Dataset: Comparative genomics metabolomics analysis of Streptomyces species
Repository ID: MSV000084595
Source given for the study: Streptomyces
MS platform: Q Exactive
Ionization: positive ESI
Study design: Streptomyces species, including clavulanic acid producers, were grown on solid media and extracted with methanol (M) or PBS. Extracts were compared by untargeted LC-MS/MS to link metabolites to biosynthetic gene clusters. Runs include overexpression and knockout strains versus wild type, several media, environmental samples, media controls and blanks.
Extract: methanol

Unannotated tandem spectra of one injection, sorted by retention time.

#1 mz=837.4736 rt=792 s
m/z: 685.4284 501.2820 175.0343 81.0705 131.0854 95.0859 434.9243 466.6831 833.2426 86.0973 458.9802 204.0662 77.0051
abundance: 1.000 0.484 0.387 0.040 0.033 0.032 0.031 0.029 0.028 0.026 0.025 0.024 0.023

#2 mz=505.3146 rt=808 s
m/z: 505.3111 175.0342 136.0524 124.1123 123.1170 81.0703 109.1014 169.0470 95.0858 93.0700 105.0701 447.3445
abundance: 1.000 0.978 0.306 0.054 0.040 0.037 0.026 0.024 0.023 0.022 0.021 0.021

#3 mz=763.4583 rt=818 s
m/z: 127.0729 746.4517 720.4725 237.1103 702.4600 184.0742 253.1050 518.3210 128.0766 714.4308 104.1074 91.9247 281.0320 236.1502 272.7892
abundance: 1.000 0.807 0.366 0.175 0.107 0.092 0.087 0.077 0.073 0.071 0.063 0.057 0.053 0.053 0.051

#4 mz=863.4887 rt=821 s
m/z: 863.4879 303.1563 583.3260 259.1661 197.1143 633.3354 273.7656 811.4859 331.1998 224.8047 81.0704 109.1012 735.4702 131.0857 359.0414
abundance: 1.000 0.465 0.129 0.028 0.022 0.021 0.019 0.017 0.017 0.016 0.016 0.016 0.016 0.016 0.016

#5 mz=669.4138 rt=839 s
m/z: 264.1333 669.4164 94.0395 107.0471 178.0977 81.0707 569.5863 177.0895 181.0270 95.0864 83.0500 613.2681 263.1263 121.1014 123.0421 193.0846 107.0860 93.0704 105.0707 109.1017 109.0648 89.0606 191.1061 145.1020 598.1494 91.0549 83.0865 540.9236 116.0538 144.0452
abundance: 1.000 0.425 0.393 0.347 0.080 0.072 0.063 0.062 0.058 0.058 0.057 0.051 0.051 0.049 0.039 0.036 0.035 0.035 0.034 0.032 0.030 0.029 0.029 0.028 0.028 0.028 0.026 0.024 0.022 0.021

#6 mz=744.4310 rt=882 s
m/z: 119.0858 120.0891 133.0649 171.0139 111.0444 95.0496 91.0547 173.0114 83.0500 305.1761 702.4538 303.1799 119.0497 304.1833 81.0341 701.3747 134.0691 135.0800 728.4825 81.0707 689.0640
abundance: 1.000 0.235 0.065 0.060 0.048 0.043 0.042 0.041 0.035 0.030 0.026 0.025 0.024 0.024 0.024 0.024 0.023 0.021 0.021 0.020 0.020

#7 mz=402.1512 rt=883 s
m/z: 402.1483 205.0834 222.0737 238.1049 194.1151 210.1098 343.7281 83.0859 180.8458 162.0201
abundance: 1.000 0.599 0.406 0.108 0.105 0.102 0.084 0.077 0.073 0.073

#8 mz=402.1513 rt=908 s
m/z: 222.0742 205.0843 238.1053 342.8121 174.2022 201.0813 230.2267 229.8171 88.0229 109.1005
abundance: 1.000 0.259 0.156 0.131 0.124 0.122 0.117 0.112 0.111 0.107

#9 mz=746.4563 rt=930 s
m/z: 90.9772 350.8932 729.4550 232.9280 288.9215 480.8488 477.9969 81.0708 610.8079 75.9743 271.3037
abundance: 1.000 0.557 0.500 0.365 0.320 0.316 0.315 0.308 0.281 0.272 0.269

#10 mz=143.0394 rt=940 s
m/z: 79.0185 120.0239 88.0237 97.0082 70.0133 88.0006 118.9675 97.0289 102.0134 78.9980 97.0767
abundance: 1.000 0.750 0.616 0.304 0.149 0.055 0.034 0.034 0.031 0.030 0.021

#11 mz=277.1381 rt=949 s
m/z: 139.0728 127.0729 151.0728 84.9603 277.1407 230.9570 248.8919 212.9466 230.8815 235.1698
abundance: 1.000 0.278 0.158 0.062 0.037 0.035 0.034 0.032 0.026 0.022

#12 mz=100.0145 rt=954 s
m/z: 86.0041 95.0094 76.9989 88.0049 79.0220 97.0101 89.0024 98.0077 77.9886 74.9760 90.0003
abundance: 1.000 0.479 0.154 0.083 0.075 0.055 0.046 0.037 0.027 0.021 0.020
